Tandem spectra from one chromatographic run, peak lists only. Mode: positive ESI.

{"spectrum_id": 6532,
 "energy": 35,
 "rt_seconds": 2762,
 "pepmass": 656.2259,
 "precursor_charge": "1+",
 "msms": [[371.988,100],[370.990,69],[445.992,60],[355.080,43],[356.094,42],[593.515,26],[223.054,25],[444.932,21],[224.155,14],[267.119,11],[430.140,11],[207.002,10],[208.075,7],[611.089,6],[592.427,6],[638.560,5],[297.988,5],[429.092,5],[297.113,5],[268.092,5],[616.197,4],[282.094,4],[191.910,3],[281.051,2],[577.015,2],[225.271,2],[190.833,2]]}

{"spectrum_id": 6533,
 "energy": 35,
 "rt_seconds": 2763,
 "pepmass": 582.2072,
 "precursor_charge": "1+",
 "msms": [[371.992,100],[370.967,46],[520.055,16],[356.179,15],[355.059,7],[519.177,6],[537.197,3],[446.016,3],[223.247,2],[503.865,2],[282.166,2]]}

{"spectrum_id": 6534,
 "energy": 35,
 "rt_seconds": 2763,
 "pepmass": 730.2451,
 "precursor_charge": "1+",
 "msms": [[428.977,100],[445.073,74],[371.118,47],[355.177,37],[341.050,28],[666.434,19],[281.064,17],[267.000,12],[222.980,12],[518.803,10],[297.092,10],[683.369,6],[667.497,6],[314.372,5],[265.003,5],[251.038,5],[358.858,5],[650.749,4],[665.184,4],[325.191,3],[497.602,3],[588.237,3],[684.100,3],[207.165,3],[249.110,3],[462.309,2],[685.220,2],[506.470,2]]}

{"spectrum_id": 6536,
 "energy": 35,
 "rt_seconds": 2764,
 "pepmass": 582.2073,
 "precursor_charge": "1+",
 "msms": [[370.991,100],[518.827,11],[355.113,11],[223.065,4],[372.016,3]]}

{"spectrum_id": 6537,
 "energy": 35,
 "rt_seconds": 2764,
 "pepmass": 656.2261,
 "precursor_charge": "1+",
 "msms": [[370.971,100],[355.059,51],[444.916,39],[223.034,21],[592.644,14],[207.178,13],[266.974,12],[429.010,9],[297.107,6],[281.072,6],[191.094,2],[610.190,2],[591.915,2]]}

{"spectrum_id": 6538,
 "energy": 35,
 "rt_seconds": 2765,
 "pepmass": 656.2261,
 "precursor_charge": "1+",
 "msms": [[372.077,100],[370.910,72],[446.034,64],[356.134,54],[355.028,37],[223.123,27],[593.702,26],[444.935,21],[207.129,13],[224.121,13],[267.091,10],[592.951,9],[430.065,8],[268.021,8],[429.102,7],[298.063,6],[208.134,6],[282.158,6],[616.087,5],[612.060,5],[577.679,4],[341.315,4],[557.375,4],[281.111,4],[610.542,4],[296.859,4],[638.718,4],[191.001,3]]}

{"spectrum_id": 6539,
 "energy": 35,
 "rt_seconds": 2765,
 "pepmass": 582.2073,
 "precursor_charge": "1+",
 "msms": [[371.997,100],[370.975,48],[520.056,16],[356.067,13],[355.057,9],[519.059,5],[223.091,3],[537.166,3],[207.185,2],[538.075,2]]}

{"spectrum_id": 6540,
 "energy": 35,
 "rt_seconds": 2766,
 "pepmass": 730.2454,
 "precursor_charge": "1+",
 "msms": [[428.985,100],[444.899,98],[371.025,45],[355.017,35],[666.404,31],[281.175,28],[341.102,25],[297.087,14],[223.234,12],[267.101,10],[648.871,6],[684.355,5],[683.717,5],[325.072,4],[251.113,4],[711.714,4],[265.143,4],[649.680,4],[685.225,4],[650.632,4],[518.542,3],[248.995,3],[285.098,3],[358.812,3],[667.508,2],[502.894,2],[457.817,2],[670.770,2]]}

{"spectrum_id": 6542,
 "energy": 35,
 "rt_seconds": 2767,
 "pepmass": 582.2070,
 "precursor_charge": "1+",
 "msms": [[370.965,100],[355.172,11],[518.877,10],[372.000,5],[223.170,4],[207.156,2]]}

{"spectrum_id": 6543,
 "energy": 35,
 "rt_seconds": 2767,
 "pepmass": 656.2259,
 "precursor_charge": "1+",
 "msms": [[371.056,100],[355.137,62],[444.897,49],[223.140,23],[592.492,17],[207.161,15],[267.108,14],[429.113,9],[296.835,6],[281.170,6],[370.374,5],[388.776,3],[610.143,3],[191.081,3],[341.183,3]]}

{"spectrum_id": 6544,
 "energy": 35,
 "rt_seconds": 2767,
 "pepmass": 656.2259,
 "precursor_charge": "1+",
 "msms": [[370.990,100],[371.966,80],[356.167,58],[355.110,53],[445.962,51],[444.911,33],[223.026,28],[593.657,25],[224.180,17],[430.091,12],[207.078,11],[267.064,11],[268.078,10],[592.926,9],[208.229,8],[429.019,8],[638.435,8],[282.181,6],[296.936,5],[281.056,4],[616.154,4],[285.160,3],[191.082,3],[252.016,2],[340.951,2],[191.993,2],[249.212,2],[611.552,2]]}

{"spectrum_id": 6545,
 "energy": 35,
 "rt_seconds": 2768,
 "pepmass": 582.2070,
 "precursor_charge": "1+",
 "msms": [[371.959,100],[370.985,49],[356.187,13],[519.833,11],[355.181,10],[519.056,4],[537.164,3],[223.063,3],[224.084,2]]}

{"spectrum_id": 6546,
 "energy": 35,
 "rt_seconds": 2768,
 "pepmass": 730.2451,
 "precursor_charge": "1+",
 "msms": [[428.969,100],[445.062,66],[355.119,41],[370.974,35],[341.133,27],[281.118,16],[666.281,15],[267.120,8],[665.433,8],[518.811,7],[650.549,7],[444.455,7],[223.146,6],[297.172,6],[684.620,5],[666.990,5],[648.119,4],[265.238,4],[683.678,4],[251.104,4],[712.998,3],[461.862,3],[477.870,2],[630.032,2],[249.059,2],[269.232,2]]}

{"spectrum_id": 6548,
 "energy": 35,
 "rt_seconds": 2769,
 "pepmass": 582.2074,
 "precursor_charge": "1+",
 "msms": [[370.985,100],[518.765,13],[355.095,12],[371.947,4],[223.100,4]]}

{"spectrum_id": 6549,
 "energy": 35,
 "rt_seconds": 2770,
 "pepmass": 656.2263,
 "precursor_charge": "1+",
 "msms": [[370.992,100],[355.080,48],[444.871,37],[223.182,19],[267.040,13],[207.171,12],[429.010,9],[592.200,8],[592.820,8],[281.052,6],[297.045,6],[191.019,3],[341.162,3]]}

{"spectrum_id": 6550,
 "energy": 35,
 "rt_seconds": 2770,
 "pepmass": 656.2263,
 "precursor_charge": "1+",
 "msms": [[371.862,100],[370.931,60],[356.130,49],[446.103,38],[355.129,36],[445.127,26],[593.590,22],[223.095,20],[224.118,16],[267.024,14],[207.184,13],[592.772,10],[430.010,10],[268.119,8],[281.100,6],[282.115,5],[615.798,5],[208.203,4],[638.473,4],[611.303,4],[297.055,3],[429.018,3],[557.463,3],[298.031,3],[191.068,3],[594.299,3],[577.933,2],[209.144,2]]}

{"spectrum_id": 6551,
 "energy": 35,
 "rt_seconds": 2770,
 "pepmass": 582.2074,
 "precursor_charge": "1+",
 "msms": [[372.070,100],[370.986,55],[519.792,18],[356.205,14],[355.080,9],[223.215,5],[503.732,3],[446.042,3],[537.432,2],[207.197,2]]}

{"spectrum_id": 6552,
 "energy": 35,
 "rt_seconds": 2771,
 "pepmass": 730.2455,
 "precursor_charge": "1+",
 "msms": [[429.085,100],[444.999,82],[371.059,46],[355.213,36],[666.532,36],[281.179,25],[341.147,22],[296.970,20],[267.024,16],[518.853,12],[223.158,11],[648.384,8],[206.917,5],[683.478,5],[711.212,4],[684.349,4],[265.246,3],[285.173,3],[325.106,3],[282.786,3],[713.035,3],[667.609,3],[468.274,2],[249.060,2],[649.416,2],[292.203,2]]}

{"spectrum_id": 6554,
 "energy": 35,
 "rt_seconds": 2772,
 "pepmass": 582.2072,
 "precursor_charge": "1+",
 "msms": [[370.945,100],[518.854,13],[355.074,12],[223.156,4],[372.057,4]]}

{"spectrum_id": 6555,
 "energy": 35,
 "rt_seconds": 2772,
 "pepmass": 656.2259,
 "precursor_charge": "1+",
 "msms": [[370.961,100],[355.165,55],[445.112,34],[223.162,21],[592.749,17],[207.063,14],[267.149,11],[429.170,9],[444.459,8],[281.125,5],[296.975,5],[610.426,3],[191.131,2],[224.993,2]]}

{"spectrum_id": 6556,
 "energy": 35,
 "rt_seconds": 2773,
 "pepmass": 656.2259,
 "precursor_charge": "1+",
 "msms": [[371.953,100],[370.945,81],[446.032,50],[356.182,49],[355.117,43],[593.725,29],[223.170,27],[445.000,27],[224.153,14],[207.176,14],[430.111,13],[267.128,11],[429.140,8],[296.939,7],[268.138,7],[592.574,6],[281.337,6],[191.074,5],[610.775,5],[208.162,4],[575.464,4],[240.262,4],[298.085,4],[577.809,4],[388.666,3],[341.175,3],[282.253,3],[638.773,2]]}

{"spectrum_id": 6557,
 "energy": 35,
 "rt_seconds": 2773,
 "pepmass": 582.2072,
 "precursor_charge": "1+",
 "msms": [[372.046,100],[371.063,66],[356.134,16],[519.922,15],[355.234,10],[519.255,5],[223.075,3],[536.897,3],[446.122,3],[281.122,2],[224.226,2]]}

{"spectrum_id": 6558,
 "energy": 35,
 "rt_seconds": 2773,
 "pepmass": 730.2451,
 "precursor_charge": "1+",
 "msms": [[428.923,100],[444.908,89],[371.070,64],[355.132,37],[281.114,28],[341.107,27],[666.394,22],[267.072,11],[297.089,11],[223.136,9],[518.832,8],[265.045,7],[648.192,6],[683.992,5],[207.184,5],[250.931,5],[711.453,4],[298.693,4],[502.777,4],[325.089,4],[248.874,2],[314.962,2],[710.616,2]]}

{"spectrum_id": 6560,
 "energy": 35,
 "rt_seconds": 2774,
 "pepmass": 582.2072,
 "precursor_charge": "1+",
 "msms": [[370.946,100],[355.084,10],[518.920,10],[371.929,7],[223.033,3]]}

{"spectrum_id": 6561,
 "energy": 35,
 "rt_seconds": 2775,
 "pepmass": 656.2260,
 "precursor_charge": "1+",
 "msms": [[371.066,100],[355.155,57],[445.062,38],[223.166,23],[592.587,17],[207.075,12],[267.139,12],[429.057,8],[444.432,6],[297.066,5],[281.036,5],[610.105,3]]}

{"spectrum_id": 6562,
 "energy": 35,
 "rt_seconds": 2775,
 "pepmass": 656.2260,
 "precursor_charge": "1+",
 "msms": [[371.951,100],[370.996,98],[356.060,57],[446.088,49],[355.153,42],[223.106,36],[445.006,36],[593.823,23],[207.163,22],[593.097,18],[224.046,14],[208.150,10],[268.047,10],[430.104,10],[266.901,9],[611.222,7],[191.016,7],[639.521,6],[296.983,5],[342.132,5],[297.947,5],[429.065,5],[281.243,4],[282.133,4],[388.932,4],[616.159,3],[638.349,3],[574.580,3]]}

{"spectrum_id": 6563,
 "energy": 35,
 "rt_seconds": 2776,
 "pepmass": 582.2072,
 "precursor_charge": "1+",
 "msms": [[371.948,100],[370.991,51],[356.062,16],[519.980,16],[355.164,8],[519.206,5],[223.063,5],[537.135,4],[224.199,3],[297.965,3],[281.111,2],[446.014,2]]}

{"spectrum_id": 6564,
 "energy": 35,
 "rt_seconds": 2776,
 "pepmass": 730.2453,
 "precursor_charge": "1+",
 "msms": [[429.002,100],[445.101,63],[371.069,57],[355.151,39],[341.049,32],[666.590,30],[281.071,21],[267.083,15],[444.488,14],[296.912,10],[223.210,6],[711.272,5],[518.740,4],[249.204,4],[650.235,4],[314.813,4],[685.289,3],[251.151,3],[325.122,3],[683.749,3],[665.819,3],[684.490,3],[649.445,3],[694.143,3],[712.133,3],[589.015,3],[513.253,2],[486.305,2]]}

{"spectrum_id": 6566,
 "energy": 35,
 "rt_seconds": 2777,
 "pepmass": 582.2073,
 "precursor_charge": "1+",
 "msms": [[370.897,100],[355.043,11],[518.843,11],[223.144,4],[372.083,4],[281.134,2]]}

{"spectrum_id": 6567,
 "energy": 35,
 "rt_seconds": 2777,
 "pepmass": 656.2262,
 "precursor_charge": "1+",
 "msms": [[370.962,100],[355.120,59],[445.014,42],[223.137,22],[592.628,16],[207.181,12],[267.137,11],[429.002,11],[281.181,8],[296.994,7],[191.062,3],[609.585,2]]}

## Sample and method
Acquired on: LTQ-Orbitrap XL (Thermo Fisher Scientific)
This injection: blank or medium control
Project: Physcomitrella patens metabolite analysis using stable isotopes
